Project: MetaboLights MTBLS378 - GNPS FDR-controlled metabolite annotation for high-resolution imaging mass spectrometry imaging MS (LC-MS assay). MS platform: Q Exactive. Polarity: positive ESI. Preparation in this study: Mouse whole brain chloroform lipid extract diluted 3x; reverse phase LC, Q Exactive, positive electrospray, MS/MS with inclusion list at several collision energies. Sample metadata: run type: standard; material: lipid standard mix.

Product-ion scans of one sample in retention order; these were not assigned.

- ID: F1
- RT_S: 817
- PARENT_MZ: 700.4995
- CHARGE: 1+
质荷比|相对强度
65.9882|6.7
184.0737|100.0
229.1435|9.9
241.0805|9.5
338.2804|8.7
353.1606|9.8
548.4034|16.9
596.4196|15.6
603.5352|78.4
614.4892|13.3
632.4922|19.3

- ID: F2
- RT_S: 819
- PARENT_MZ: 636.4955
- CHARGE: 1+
质荷比|相对强度
87.0923|29.7
184.0739|32.3
317.1888|16.3
335.1963|100.0
353.2091|6.0
447.3221|99.9
559.4460|31.2
572.2776|3.3
636.4922|36.0

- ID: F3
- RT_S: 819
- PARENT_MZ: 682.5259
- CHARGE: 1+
质荷比|相对强度
110.1358|7.6
119.0630|8.9
145.1120|8.3
184.0730|98.4
229.1442|37.5
335.2599|40.8
337.2736|15.1
351.2542|16.2
414.3145|10.3
453.4386|9.4
469.7986|9.7
485.3643|9.7
489.3577|11.0
491.3723|17.7
507.3517|9.8
529.3928|26.9
547.4021|13.2
577.4565|100.0
584.2821|10.5
611.4696|14.0
613.4769|35.8
629.4755|59.0
637.4807|72.8
643.0068|9.7
647.4937|17.6
682.5309|23.8

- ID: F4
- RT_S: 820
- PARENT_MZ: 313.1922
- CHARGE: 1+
质荷比|相对强度
133.9509|6.8
134.0224|6.5
215.0835|100.0
271.1469|15.2
271.2281|35.5

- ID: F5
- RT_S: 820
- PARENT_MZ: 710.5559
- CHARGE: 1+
质荷比|相对强度
184.0737|31.2
227.1282|3.3
229.1444|13.8
261.2225|8.6
335.2585|14.2
348.2669|2.3
461.7020|2.2
473.7497|2.9
489.3571|9.5
507.3598|2.5
529.3899|10.4
547.4025|2.9
611.4655|5.0
613.4798|10.3
629.4756|14.3
692.5412|5.1
710.5530|100.0

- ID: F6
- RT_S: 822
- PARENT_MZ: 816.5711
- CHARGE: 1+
质荷比|相对强度
184.0735|18.3
185.0766|2.2
675.4423|2.4
676.4468|4.1
780.5519|1.6
782.5585|3.4
798.5567|11.4
816.5710|100.0

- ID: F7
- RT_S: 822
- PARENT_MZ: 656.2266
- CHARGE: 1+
质荷比|相对强度
79.8889|1.5
96.9158|1.6
100.9725|1.6
184.0735|17.0
223.0648|9.0
353.1610|2.5
371.1012|26.6
442.2798|2.8
445.1217|3.2
496.1018|1.7
498.3445|3.1
506.1625|1.7
512.9761|2.0
656.2270|100.0

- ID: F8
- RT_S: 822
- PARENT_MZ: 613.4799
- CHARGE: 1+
质荷比|相对强度
184.0733|22.1
204.7725|3.2
251.8661|2.7
261.1707|2.7
373.1005|15.5
568.4211|56.0
613.4833|100.0

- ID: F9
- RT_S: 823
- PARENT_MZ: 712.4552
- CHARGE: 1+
质荷比|相对强度
184.0736|31.4
190.0138|1.9
237.0726|1.8
291.3316|1.8
337.2719|3.0
418.9985|2.3
578.5269|2.2
612.2006|2.3
712.4507|100.0

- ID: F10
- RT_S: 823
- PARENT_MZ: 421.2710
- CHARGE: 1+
质荷比|相对强度
97.1017|3.1
155.0105|100.0
267.2681|23.2
421.2711|93.9

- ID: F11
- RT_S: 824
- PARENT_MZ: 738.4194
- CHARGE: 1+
质荷比|相对强度
184.0736|37.9
552.2943|2.8
566.3096|2.7
620.3205|1.6
686.4050|4.4
704.4140|5.0
720.4097|11.0
723.6410|1.3
738.4195|100.0

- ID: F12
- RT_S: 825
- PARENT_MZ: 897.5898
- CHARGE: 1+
质荷比|相对强度
70.9892|24.2
70.9936|7.1
104.1076|5.5
184.0735|100.0
185.0772|9.8
688.4206|3.6
723.6589|3.6
812.5430|4.2
828.5381|3.9
829.5441|3.4
863.5470|10.0
879.5453|20.0
880.0571|3.7
888.0555|3.6
888.5802|20.5

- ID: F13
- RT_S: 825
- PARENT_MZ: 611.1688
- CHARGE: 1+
质荷比|相对强度
67.8811|5.4
146.9105|5.2
184.0736|54.1
190.8396|6.0
223.0643|35.2
355.0704|7.0
371.1006|100.0
422.3990|6.7
445.1178|8.9

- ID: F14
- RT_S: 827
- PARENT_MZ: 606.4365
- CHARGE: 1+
质荷比|相对强度
57.9223|1.0
184.0733|15.2
265.8953|1.2
606.4349|100.0

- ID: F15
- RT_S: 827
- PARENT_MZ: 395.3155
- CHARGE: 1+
质荷比|相对强度
71.0196|5.7
71.0239|14.0
153.0546|16.9
171.0653|100.0

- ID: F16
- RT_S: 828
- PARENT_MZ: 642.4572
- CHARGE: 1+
质荷比|相对强度
67.9749|3.5
184.0738|33.4
281.1385|100.0
282.1557|3.2
299.1507|24.0
307.8885|3.5
341.1565|10.2
393.2641|33.0
433.2310|4.0
453.2843|78.9
464.3105|3.4
486.5439|3.5
503.2661|3.5
565.4108|44.5
582.4280|6.5
642.4600|97.4

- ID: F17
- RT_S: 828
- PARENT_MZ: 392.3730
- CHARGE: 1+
质荷比|相对强度
145.1225|5.3
207.1595|18.2
266.2759|5.5
319.2860|4.6
375.3470|100.0
392.3764|54.7

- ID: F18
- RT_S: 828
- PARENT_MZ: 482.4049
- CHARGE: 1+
质荷比|相对强度
61.9331|2.2
71.0867|33.3
132.8745|2.4
184.0748|3.3
255.9072|3.0
271.9423|2.9
283.1755|53.7
346.7405|3.7
465.3781|42.1
482.4058|100.0

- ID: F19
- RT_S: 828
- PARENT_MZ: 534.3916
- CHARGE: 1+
质荷比|相对强度
70.9928|32.3
184.0735|18.2
436.4167|33.8
516.3817|100.0
534.3925|13.5

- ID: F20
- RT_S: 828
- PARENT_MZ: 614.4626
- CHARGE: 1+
质荷比|相对强度
62.0439|1.4
75.9562|1.1
102.0863|1.2
184.0738|17.2
250.8476|1.9
327.1461|6.8
405.6900|1.5
439.2692|15.5
569.4041|6.5
614.4697|100.0

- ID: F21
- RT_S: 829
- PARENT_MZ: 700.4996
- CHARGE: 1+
质荷比|相对强度
88.0670|7.0
184.0735|93.8
549.6683|8.8
596.4269|13.0
603.5326|77.3
656.4722|100.0

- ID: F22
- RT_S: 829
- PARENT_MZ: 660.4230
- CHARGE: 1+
质荷比|相对强度
63.9754|1.0
70.9883|16.3
105.9714|1.0
113.1314|1.0
116.1461|1.2
125.0973|1.1
139.8524|1.1
184.0736|19.7
229.8398|1.4
341.1598|1.5
410.6682|1.3
583.4262|4.3
660.4243|100.0

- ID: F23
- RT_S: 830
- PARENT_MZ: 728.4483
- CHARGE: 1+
质荷比|相对强度
184.0735|40.3
324.0109|5.3
411.4697|5.3
511.7791|4.9
723.6102|5.0
728.4454|100.0

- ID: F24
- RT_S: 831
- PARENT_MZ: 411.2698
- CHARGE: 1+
质荷比|相对强度
155.0102|11.5
394.2437|100.0

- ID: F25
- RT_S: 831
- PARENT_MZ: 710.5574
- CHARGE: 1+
质荷比|相对强度
71.0020|23.3
71.0064|30.1
74.0972|3.5
184.0734|53.6
247.9933|3.9
337.2756|5.4
397.7053|6.5
428.6892|3.9
451.7374|3.9
710.5504|100.0

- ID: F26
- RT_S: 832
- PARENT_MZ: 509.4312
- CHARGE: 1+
质荷比|相对强度
69.0454|0.9
184.0730|1.9
222.1129|0.6
239.1375|0.5
265.2735|1.9
266.2767|0.6
303.2689|0.5
307.7899|0.5
326.0904|0.5
334.2386|0.6
364.2515|0.7
365.2535|0.8
409.3857|0.9
411.3938|4.0
464.3742|2.0
489.3524|0.9
491.3588|15.9
509.4319|100.0

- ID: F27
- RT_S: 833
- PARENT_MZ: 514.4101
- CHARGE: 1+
质荷比|相对强度
70.9919|30.6
70.9963|22.9
184.0739|14.0
190.1752|3.7
376.0709|4.6
409.3351|7.2
436.3863|4.1
514.4107|100.0

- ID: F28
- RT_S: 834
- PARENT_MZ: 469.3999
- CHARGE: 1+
质荷比|相对强度
63.0036|5.2
115.0865|6.7
210.1127|54.1
228.1226|50.2
270.7686|7.3
306.2751|7.1
322.2384|41.7
340.2483|51.7
452.3749|100.0
469.4013|8.6

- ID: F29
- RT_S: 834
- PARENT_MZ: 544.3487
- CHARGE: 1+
质荷比|相对强度
63.0225|15.1
74.8852|15.5
184.0740|100.0
526.3032|24.5

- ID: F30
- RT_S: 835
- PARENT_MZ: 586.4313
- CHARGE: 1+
质荷比|相对强度
184.0735|14.6
253.0706|20.0
271.0813|8.5
309.1340|10.8
327.1441|47.5
383.2060|16.5
439.2696|100.0
495.3321|35.5
569.4051|61.9
